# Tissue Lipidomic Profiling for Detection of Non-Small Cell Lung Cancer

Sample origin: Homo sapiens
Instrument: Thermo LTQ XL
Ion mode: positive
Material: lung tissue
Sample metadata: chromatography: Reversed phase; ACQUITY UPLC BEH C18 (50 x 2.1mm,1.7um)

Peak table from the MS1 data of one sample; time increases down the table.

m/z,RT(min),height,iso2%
823.6662,13.65,4.7e6,-
640.6228,13.65,2.9e6,31
200.6690,13.65,1.1e6,-
813.0452,13.65,9.7e5,-
804.5756,13.65,9.3e5,-
616.6021,13.67,8.0e6,-
905.7176,13.67,3.8e6,-
635.6441,13.67,1.4e6,-
366.1394,13.67,1.2e6,-
1189.8933,13.67,1.2e6,-
204.0865,13.67,1.1e6,-
369.4282,13.67,9.7e5,-
894.7348,13.67,7.4e5,-
765.6431,13.68,2.4e6,-
660.6279,13.68,2.1e6,-
690.2441,13.68,1.9e6,-
629.5659,13.68,1.9e6,-
788.5452,13.68,1.6e6,-
875.7134,13.68,1.6e6,-
664.6251,13.68,1.1e6,-
869.7212,13.68,1.1e6,-
319.2268,13.68,1.0e6,-
912.7063,13.68,8.6e5,-
579.5341,13.70,3.7e6,-
910.7499,13.70,3.3e6,-
619.5271,13.70,2.2e6,-
798.6358,13.70,1.8e6,-
721.5059,13.70,1.8e6,-
822.6733,13.70,1.7e6,-
858.7126,13.70,1.5e6,-
813.5812,13.70,1.3e6,-
770.6448,13.70,1.1e6,-
144.1018,13.70,7.8e5,-
605.5496,13.72,6.8e6,-
341.3047,13.72,5.8e6,-
339.2891,13.72,5.1e6,-
738.6224,13.72,4.3e6,-
614.5716,13.72,4.3e6,-
645.5401,13.72,3.4e6,-
122.0813,13.72,2.9e6,-
891.7060,13.72,1.6e6,-
895.7392,13.72,1.6e6,-
870.7264,13.72,1.2e6,-
623.5606,13.72,1.1e6,-
1164.8919,13.72,1.1e6,-
661.5158,13.72,9.6e5,-
722.6460,13.72,9.0e5,-
838.6681,13.72,8.5e5,-
798.5978,13.72,7.1e5,-
894.6948,13.74,4.7e6,-
920.7532,13.74,3.1e6,-
780.6313,13.74,3.1e6,-
908.7343,13.74,2.1e6,-
944.7543,13.74,1.6e6,-
618.6154,13.74,1.5e6,-
724.6198,13.74,1.4e6,-
736.6071,13.74,1.3e6,-
840.6430,13.74,1.2e6,-
337.2735,13.74,1.2e6,-
172.1330,13.74,1.2e6,-
1162.8196,13.74,1.1e6,-
318.3003,13.74,8.7e5,-
712.6092,13.74,7.0e5,-
633.6364,13.76,5.7e6,-
764.6391,13.76,5.3e6,-
646.5903,13.76,3.1e6,-
580.6023,13.76,2.7e6,-
838.6307,13.76,1.9e6,-
126.3093,13.76,1.8e6,-
577.5190,13.76,1.2e6,-
126.4211,13.76,1.1e6,-
630.5688,13.76,1.1e6,-
789.5523,13.76,9.2e5,-
295.2267,13.76,8.8e5,-
606.6181,13.78,8.2e6,-
896.7094,13.78,7.0e6,27
680.4795,13.78,4.9e6,-
666.6037,13.78,4.8e6,-
1118.7913,13.78,4.5e6,-
780.6679,13.78,4.4e6,-
785.6551,13.78,4.0e6,-
877.7287,13.78,3.9e6,-
876.7263,13.78,3.4e6,-
946.7687,13.78,3.3e6,-
684.6494,13.78,3.3e6,-
656.5819,13.78,3.3e6,-
952.7590,13.78,2.5e6,-
900.7268,13.78,2.4e6,-
782.6439,13.78,2.3e6,-
644.5757,13.78,1.8e6,-
636.6230,13.78,1.7e6,-
668.6532,13.78,1.6e6,-
955.7780,13.78,1.4e6,-
228.1957,13.78,1.2e6,-
990.7429,13.78,1.2e6,-
628.5543,13.78,1.1e6,-
548.5399,13.78,1.1e6,-
601.5185,13.78,1.1e6,-
388.3935,13.78,8.7e5,-
100.5274,13.78,8.2e5,-
103.5294,13.78,7.6e5,-
830.7136,13.80,8.6e6,-
805.7064,13.80,6.8e6,-
881.7162,13.80,3.5e6,-
750.6261,13.80,2.8e6,-
734.6009,13.80,1.9e6,-
933.7139,13.80,1.6e6,-
935.7303,13.80,1.5e6,-
840.5734,13.80,1.5e6,-
103.4180,13.80,1.1e6,-
978.7697,13.80,1.0e6,-
886.7481,13.80,9.7e5,-
360.1497,13.80,9.6e5,-
706.6811,13.82,6.4e6,-
670.6102,13.82,5.6e6,-
383.3304,13.82,4.7e6,-
1188.8908,13.82,1.8e6,-
613.6119,13.82,1.6e6,-
159.0415,13.87,4.9e6,-
204.1729,13.87,3.3e6,-
847.7258,13.87,1.3e6,-
812.7818,13.87,8.3e5,-
124.9999,13.89,8.9e6,-
203.9220,13.89,8.6e6,-
185.0571,13.89,5.5e6,-
816.3363,13.89,4.8e6,-
612.6069,13.89,2.5e6,-
226.1200,13.89,1.6e6,-
204.0498,13.89,1.1e6,-
956.7369,13.91,1.6e6,-
204.4237,13.91,9.9e5,-
674.6430,13.93,6.3e6,-
866.6988,13.93,5.9e6,25
656.6325,13.93,4.1e6,-
815.0848,13.93,2.7e6,-
633.6289,13.93,2.5e6,-
762.6364,13.93,2.3e6,-
824.6144,13.93,8.9e5,-
815.0458,13.95,3.1e6,-
702.5413,13.95,2.7e6,-
654.6383,13.95,2.2e6,-
739.6264,13.95,1.4e6,-
871.6971,13.97,6.3e6,-
816.8063,13.97,3.9e6,-
816.5768,13.97,1.7e6,-
1156.8869,13.97,1.7e6,-
791.6316,13.97,1.2e6,-
815.8927,13.97,1.2e6,-
906.7287,13.99,5.8e6,-
852.6455,13.99,5.1e6,-
773.6517,13.99,4.7e6,-
900.6665,13.99,2.0e6,-
763.6382,13.99,1.5e6,-
800.6496,13.99,1.2e6,-
720.5532,13.99,1.2e6,-
849.6343,13.99,1.1e6,-
905.7188,13.99,1.1e6,-
761.5869,13.99,1.0e6,-
760.6439,14.01,5.9e6,-
873.7511,14.01,1.8e6,-
704.6295,14.01,1.3e6,-
721.5919,14.01,1.3e6,-
779.6602,14.01,1.3e6,-
680.6655,14.01,1.1e6,-
659.5963,14.01,9.1e5,-
910.7490,14.03,7.5e6,-
689.6435,14.03,4.6e6,-
799.6688,14.03,1.8e6,-
661.6093,14.03,1.5e6,-
765.6125,14.03,1.3e6,-
845.7383,14.03,1.2e6,-
845.6072,14.03,1.2e6,-
634.6402,14.03,1.1e6,-
707.6848,14.03,1.1e6,-
907.2583,14.07,5.4e6,41
906.2576,14.07,5.3e6,-
922.7696,14.07,2.7e6,28
817.7964,14.07,2.2e6,-
687.5701,14.07,1.9e6,-
786.6588,14.07,1.3e6,-
946.7668,14.07,1.2e6,-
824.6527,14.07,1.2e6,-
752.6375,14.07,1.2e6,-
301.2159,14.07,1.1e6,-
953.7619,14.07,1.1e6,-
750.6234,14.07,1.1e6,-
627.5490,14.07,1.0e6,-
684.6496,14.07,9.5e5,-
778.5725,14.07,8.5e5,-
704.5539,14.07,7.3e5,-
828.6454,14.08,7.3e6,-
179.1429,14.08,4.8e6,-
647.5751,14.08,3.6e6,-
893.7214,14.08,3.4e6,-
671.5761,14.08,2.9e6,-
680.5970,14.08,2.2e6,-
672.5799,14.08,2.1e6,-
858.6905,14.08,1.9e6,-
161.1324,14.08,1.6e6,-
896.6355,14.08,1.6e6,-
768.6687,14.08,1.2e6,-
303.2319,14.08,1.1e6,-
816.3228,14.08,1.1e6,-
766.6177,14.08,1.1e6,-
798.6364,14.08,9.3e5,-
369.4282,14.08,8.0e5,-
839.6966,14.10,6.5e6,-
948.7826,14.10,3.4e6,-
319.2266,14.10,2.6e6,-
834.6766,14.10,1.6e6,-
1026.7720,14.10,1.4e6,-
685.5524,14.10,1.4e6,-
133.1012,14.10,9.9e5,-
337.2735,14.12,6.7e6,-
721.6228,14.12,5.4e6,-
851.6996,14.12,1.7e6,-
980.7892,14.12,1.5e6,-
600.6080,14.12,1.3e6,-
988.7691,14.12,1.1e6,-
147.1167,14.12,1.1e6,-
1189.8939,14.12,1.0e6,-
249.2212,14.12,9.7e5,-
885.7400,14.12,9.5e5,-
686.5838,14.12,7.6e5,-
644.6334,14.14,6.3e6,16
776.6520,14.14,4.9e6,-
861.7384,14.14,3.0e6,-
954.7737,14.14,2.8e6,-
781.5917,14.14,2.3e6,-
876.7267,14.14,1.7e6,-
826.6657,14.14,1.4e6,-
175.1481,14.14,9.9e5,-
594.5817,14.14,9.9e5,-
783.6454,14.14,9.6e5,-
899.6546,14.14,8.5e5,-
695.6128,14.14,8.2e5,-
774.6348,14.16,1.8e6,-
103.4177,14.16,1.3e6,-
909.7839,14.16,9.8e5,-
135.1168,14.16,9.0e5,-
947.8073,14.16,8.9e5,-
933.7165,14.16,8.5e5,-
186.0437,14.16,7.1e5,-
666.6387,14.18,3.0e6,-
658.6110,14.18,2.5e6,-
690.6456,14.18,1.6e6,-
639.6388,14.18,1.3e6,-
981.7943,14.18,9.3e5,-
103.7535,14.18,8.2e5,-
401.3414,14.18,7.5e5,-
672.6233,14.18,6.9e5,-
853.7266,14.20,6.7e6,-
607.5654,14.20,3.2e6,-
628.6021,14.20,2.8e6,-
631.4922,14.20,2.3e6,-
909.7129,14.20,1.8e6,-
862.6756,14.20,1.7e6,-
597.4880,14.20,1.6e6,-
103.6420,14.20,1.4e6,-
973.8196,14.20,1.3e6,-
945.7906,14.20,1.2e6,-
863.7501,14.20,1.2e6,-
1139.8799,14.20,1.1e6,-
1138.8760,14.20,9.4e5,-
145.1011,14.20,8.4e5,-
184.0688,14.20,7.4e5,-
969.7870,14.20,7.3e5,-
695.6780,14.20,6.8e5,-
858.7237,14.22,4.6e6,72
760.6203,14.22,4.6e6,-
1140.8917,14.22,3.3e6,47
368.3391,14.22,3.3e6,-
836.6500,14.22,3.0e6,-
937.7404,14.22,2.6e6,-
935.7299,14.22,2.4e6,-
971.8031,14.22,1.6e6,-
1164.8345,14.22,1.5e6,-
972.7851,14.22,1.4e6,-
620.5976,14.22,1.3e6,-
614.5723,14.22,1.2e6,-
103.5296,14.22,1.1e6,-
894.6907,14.22,1.1e6,-
100.5275,14.22,1.0e6,-
269.2108,14.22,7.5e5,-
780.6290,14.24,4.2e6,-
894.7291,14.24,3.2e6,-
826.7116,14.24,2.8e6,-
642.6026,14.24,2.4e6,-
691.6386,14.24,2.1e6,-
861.6746,14.24,1.8e6,-
982.8047,14.24,1.6e6,-
835.6681,14.24,1.4e6,-
613.5709,14.24,1.4e6,-
639.5737,14.24,9.6e5,-
101.6408,14.24,7.7e5,-
888.6698,14.27,2.2e6,-
613.4821,14.27,1.8e6,-
1166.9058,14.27,1.2e6,53
951.7027,14.27,1.1e6,-
812.5428,14.27,8.6e5,-
406.3292,14.27,8.3e5,-
694.6344,14.27,7.8e5,-
608.6334,14.31,8.5e6,-
635.6521,14.31,7.8e6,-
832.7348,14.31,5.6e6,-
383.3305,14.31,4.8e6,-
795.6273,14.31,4.1e6,22
688.6386,14.31,1.8e6,-
900.7291,14.31,1.7e6,-
808.7011,14.31,1.2e6,-
892.7098,14.31,1.1e6,-
722.5093,14.31,8.0e5,-
956.7890,14.33,5.3e6,-
922.7239,14.33,1.9e6,-
1052.7870,14.33,1.9e6,-
710.6273,14.33,1.6e6,-
953.7917,14.33,1.6e6,-
986.7554,14.33,1.2e6,-
151.0613,14.33,6.9e5,-
869.7181,14.35,8.3e6,-
865.7137,14.35,2.1e6,-
1078.8036,14.35,1.4e6,-
936.7668,14.35,1.4e6,-
101.4169,14.35,1.1e6,-
762.6609,14.36,7.3e6,17
365.3200,14.36,3.8e6,-
1104.8340,14.36,3.1e6,-
1002.7771,14.36,2.4e6,43
297.2422,14.36,2.1e6,-
740.5224,14.36,2.0e6,-
917.7207,14.36,2.0e6,-
891.7042,14.36,1.7e6,-
649.6050,14.36,1.5e6,-
927.7761,14.36,1.2e6,-
736.6439,14.38,7.5e6,-
614.6231,14.38,7.0e6,-
898.7226,14.38,6.8e6,-
1028.7878,14.38,5.6e6,23
688.5998,14.38,5.2e6,23
700.5979,14.38,2.7e6,-
162.6585,14.38,2.3e6,-
651.5909,14.38,2.3e6,-
856.6769,14.38,2.1e6,-
576.5067,14.38,1.8e6,-
158.1560,14.38,1.1e6,-
735.7339,14.38,8.7e5,-
101.5283,14.38,6.7e5,-
1054.8037,14.40,4.0e6,-
982.2767,14.40,3.7e6,27
981.2778,14.40,3.5e6,-
601.5186,14.40,3.2e6,-
771.7182,14.40,3.0e6,-
800.6513,14.40,1.4e6,-
983.8080,14.40,1.2e6,-
628.3742,14.40,1.2e6,-
814.5586,14.40,1.0e6,-
766.5380,14.40,9.3e5,-
162.9094,14.40,8.7e5,-
651.5744,14.40,8.1e5,-
790.6699,14.42,5.7e6,-
980.2773,14.42,3.0e6,-
938.7842,14.42,2.7e6,-
632.5900,14.42,1.7e6,-
828.7038,14.42,1.4e6,-
338.2769,14.42,1.2e6,-
651.6008,14.42,1.1e6,-
682.6702,14.42,1.1e6,-
788.5433,14.42,7.1e5,-
699.5943,14.44,5.2e6,-
908.7444,14.44,5.2e6,-
1154.8722,14.44,3.9e6,-
912.7069,14.44,2.4e6,-
694.6816,14.44,1.7e6,-
911.7254,14.44,1.5e6,-
1055.8764,14.44,1.4e6,-
902.6837,14.46,3.8e6,-
575.5027,14.46,3.3e6,-
1055.8069,14.46,2.2e6,-
988.7694,14.46,2.2e6,-
840.7301,14.46,2.1e6,-
816.5762,14.46,1.0e6,-
958.8040,14.49,5.5e6,-
646.5904,14.49,3.4e6,-
796.6968,14.49,2.3e6,-
860.7063,14.49,2.2e6,-
629.5669,14.49,1.8e6,-
936.7311,14.49,1.7e6,-
965.8055,14.49,1.6e6,-
945.7907,14.49,1.0e6,-
822.7169,14.49,9.4e5,-
363.2892,14.49,8.7e5,-
622.6489,14.52,2.6e6,-
966.8131,14.52,1.6e6,-
547.5448,14.52,1.0e6,-
628.5365,14.52,1.0e6,-
171.1491,14.52,8.2e5,-
855.7424,14.54,7.6e6,-
884.7429,14.54,3.2e6,-
847.7551,14.54,1.7e6,-
279.2317,14.54,1.7e6,-
